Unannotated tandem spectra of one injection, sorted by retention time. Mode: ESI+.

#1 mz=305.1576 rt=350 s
80.944; 9%
104.067; 11%
162.105; 11%
201.879; 9%
218.888; 9%
244.912; 9%
252.912; 16%
280.900; 17%
298.913; 7%
305.158; 100%

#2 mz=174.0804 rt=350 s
133.926; 100%
151.934; 29%
174.080; 65%

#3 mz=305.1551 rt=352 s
80.941; 6%
234.914; 7%
241.958; 7%
254.903; 6%
262.891; 9%
264.057; 7%
270.917; 6%
280.902; 19%
303.188; 9%
305.155; 100%

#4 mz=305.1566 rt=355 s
74.952; 9%
161.089; 9%
231.883; 13%
234.894; 11%
245.880; 12%
254.917; 13%
262.882; 15%
280.901; 28%
282.892; 16%
305.157; 100%

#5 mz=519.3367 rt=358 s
190.898; 22%
291.115; 21%
347.177; 100%
349.173; 12%
403.244; 64%
404.245; 27%
459.304; 93%
460.305; 50%
461.323; 18%
481.285; 27%

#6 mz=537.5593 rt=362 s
254.241; 4%
281.295; 40%
282.280; 100%
283.282; 34%
284.285; 5%
299.306; 59%
300.306; 11%
327.336; 4%
471.808; 3%
489.805; 4%

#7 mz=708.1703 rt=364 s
299.059; 11%
299.089; 17%
301.059; 15%
357.071; 15%
372.110; 11%
373.100; 14%
431.081; 11%
446.127; 10%
447.117; 10%
708.172; 100%

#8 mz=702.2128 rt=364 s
223.062; 49%
297.084; 28%
299.061; 29%
355.071; 58%
356.072; 23%
371.102; 100%
372.103; 51%
429.089; 33%
445.123; 59%
446.123; 23%

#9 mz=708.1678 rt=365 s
184.071; 8%
283.048; 8%
299.070; 10%
357.064; 9%
358.069; 13%
361.022; 8%
366.141; 10%
372.102; 11%
373.103; 11%
708.170; 100%

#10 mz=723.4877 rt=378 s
495.265; 28%
551.331; 25%
607.388; 39%
608.393; 11%
609.410; 7%
663.453; 100%
664.454; 35%
665.462; 15%
685.430; 16%
686.441; 13%

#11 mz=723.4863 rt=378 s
439.202; 10%
495.265; 16%
496.278; 9%
551.329; 19%
607.393; 20%
608.393; 10%
663.454; 100%
664.460; 43%
665.461; 11%
685.434; 21%

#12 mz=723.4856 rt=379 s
439.204; 11%
495.266; 19%
551.328; 30%
552.332; 9%
607.392; 47%
608.398; 23%
663.453; 100%
664.462; 55%
665.463; 11%
685.433; 28%

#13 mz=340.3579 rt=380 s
163.078; 6%
189.161; 5%
193.190; 5%
283.148; 4%
331.144; 4%
338.108; 13%
338.342; 6%
340.360; 100%

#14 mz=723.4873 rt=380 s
439.200; 6%
495.267; 18%
551.330; 18%
552.337; 6%
607.392; 25%
608.394; 14%
663.455; 100%
664.458; 42%
665.460; 11%
685.435; 19%

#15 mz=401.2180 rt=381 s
119.080; 11%
163.073; 12%
347.938; 12%
352.677; 100%
353.183; 42%
353.680; 32%
368.004; 20%
377.000; 12%
389.712; 21%
399.309; 30%

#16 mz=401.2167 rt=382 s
297.953; 13%
337.990; 14%
344.661; 20%
352.679; 100%
353.182; 55%
353.679; 14%
354.189; 13%
378.001; 42%
389.719; 21%
401.215; 15%

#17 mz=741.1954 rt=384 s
239.095; 28%
281.053; 22%
299.063; 100%
300.062; 41%
355.069; 32%
359.028; 27%
415.039; 25%
429.086; 42%
503.109; 46%
504.108; 25%

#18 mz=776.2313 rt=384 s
285.012; 21%
299.061; 32%
355.068; 100%
356.071; 32%
359.029; 36%
371.103; 75%
372.103; 44%
373.093; 18%
445.114; 36%
446.117; 22%

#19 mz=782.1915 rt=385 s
285.016; 35%
297.088; 52%
355.075; 94%
356.067; 59%
357.070; 94%
371.097; 39%
372.104; 68%
373.104; 64%
446.117; 44%
782.188; 100%

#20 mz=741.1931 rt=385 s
239.094; 33%
299.062; 100%
300.061; 35%
355.071; 32%
359.032; 40%
429.082; 29%
430.092; 23%
503.108; 83%
504.111; 35%
505.111; 24%

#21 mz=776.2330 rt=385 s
223.062; 21%
225.040; 18%
299.061; 38%
355.071; 67%
356.071; 25%
371.102; 100%
372.097; 28%
429.087; 21%
445.121; 35%
446.124; 20%

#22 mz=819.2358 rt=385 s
299.061; 53%
300.069; 36%
355.075; 85%
359.032; 38%
371.104; 100%
429.090; 44%
445.120; 38%
446.117; 32%
504.111; 32%
519.148; 33%

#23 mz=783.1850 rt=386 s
299.062; 14%
357.069; 44%
359.023; 14%
371.093; 16%
373.100; 26%
374.100; 16%
431.080; 16%
447.119; 18%
781.186; 100%
783.185; 64%

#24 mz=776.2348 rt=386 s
223.062; 30%
299.061; 30%
355.069; 77%
356.070; 44%
371.102; 100%
372.106; 26%
373.100; 27%
429.086; 40%
445.124; 74%
446.125; 35%

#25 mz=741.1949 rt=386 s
239.097; 43%
281.049; 49%
299.061; 100%
300.060; 75%
355.069; 31%
359.027; 49%
415.037; 61%
429.086; 75%
503.108; 70%
504.108; 37%

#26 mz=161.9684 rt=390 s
101.093; 20%
117.958; 100%
118.959; 32%
133.975; 22%
136.987; 20%
143.955; 44%

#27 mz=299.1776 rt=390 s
109.097; 58%
133.076; 100%
150.100; 47%
177.109; 44%
232.923; 49%
235.886; 38%
239.150; 82%
253.158; 40%
253.170; 55%
283.175; 84%

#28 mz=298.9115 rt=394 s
95.039; 70%
111.041; 70%
133.081; 100%
195.004; 67%
228.959; 81%
251.041; 81%
256.021; 74%
272.898; 70%
279.234; 74%
297.155; 59%

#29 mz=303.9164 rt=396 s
225.013; 40%
234.896; 86%
252.906; 100%
254.902; 44%
262.890; 68%
270.916; 44%
280.899; 81%
281.903; 57%
282.905; 62%
298.913; 99%

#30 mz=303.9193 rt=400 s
191.887; 24%
234.896; 47%
235.899; 24%
252.901; 49%
254.899; 28%
262.889; 75%
270.917; 25%
280.898; 100%
282.909; 27%
298.904; 36%

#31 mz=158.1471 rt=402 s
97.061; 17%
110.955; 13%
114.971; 15%
115.958; 100%
117.099; 13%
117.947; 16%
133.976; 33%
135.973; 14%
148.960; 23%

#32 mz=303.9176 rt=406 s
234.893; 19%
235.897; 14%
236.888; 15%
252.907; 62%
262.886; 19%
264.885; 19%
280.901; 100%
281.900; 33%
282.896; 18%
298.912; 27%

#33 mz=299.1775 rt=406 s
89.052; 92%
174.108; 45%
176.914; 60%
210.178; 100%
238.112; 60%
238.224; 45%
260.894; 47%
261.239; 70%
279.228; 65%
283.177; 60%

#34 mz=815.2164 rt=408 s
225.047; 13%
239.096; 39%
281.050; 25%
299.053; 27%
355.073; 100%
356.075; 29%
373.072; 21%
430.097; 20%
431.085; 16%
503.113; 18%

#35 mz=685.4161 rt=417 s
308.956; 10%
358.809; 8%
513.259; 36%
528.046; 9%
569.329; 24%
570.328; 24%
625.387; 100%
626.384; 74%
627.389; 18%
628.392; 11%

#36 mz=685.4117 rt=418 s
401.129; 19%
434.739; 10%
457.211; 30%
513.258; 36%
569.322; 42%
570.323; 26%
625.385; 100%
626.383; 53%
627.383; 9%
628.389; 9%

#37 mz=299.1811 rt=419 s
133.082; 14%
163.081; 7%
171.981; 7%
195.121; 8%
223.164; 7%
257.275; 7%
259.880; 7%
280.131; 9%
283.182; 24%
299.182; 100%

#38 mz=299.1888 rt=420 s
89.056; 11%
95.076; 7%
133.082; 11%
142.081; 7%
216.909; 10%
239.146; 39%
242.990; 7%
253.178; 8%
283.176; 15%
299.186; 100%

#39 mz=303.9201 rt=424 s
234.903; 13%
237.896; 12%
244.887; 14%
252.905; 63%
262.891; 25%
264.885; 12%
280.899; 100%
281.903; 16%
298.910; 20%
300.898; 11%

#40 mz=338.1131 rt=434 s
139.058; 19%
141.123; 20%
170.969; 15%
183.003; 19%
184.870; 16%
218.865; 15%
231.190; 22%
300.865; 18%
328.257; 21%
338.110; 100%

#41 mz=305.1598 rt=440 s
209.899; 8%
236.883; 9%
252.889; 9%
252.919; 7%
254.899; 7%
262.892; 10%
280.899; 21%
281.895; 6%
298.916; 19%
305.158; 100%

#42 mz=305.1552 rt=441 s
191.886; 6%
209.899; 8%
234.894; 16%
262.890; 13%
264.883; 9%
268.908; 7%
280.903; 23%
282.904; 7%
303.147; 7%
305.154; 100%

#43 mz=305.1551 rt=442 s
207.880; 5%
209.874; 4%
234.892; 7%
236.905; 6%
252.908; 8%
280.901; 19%
281.903; 5%
282.900; 12%
298.911; 12%
305.159; 100%

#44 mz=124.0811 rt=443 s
84.054; 1%
93.010; 2%
124.085; 100%

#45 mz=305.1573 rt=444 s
153.934; 6%
182.119; 5%
216.880; 5%
250.897; 9%
252.905; 18%
262.887; 11%
280.900; 7%
298.915; 11%
300.909; 6%
305.157; 100%

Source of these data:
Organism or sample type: Homo sapiens
Instrument: maXis
Sample: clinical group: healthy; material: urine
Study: DrugMetabolism
Keywords: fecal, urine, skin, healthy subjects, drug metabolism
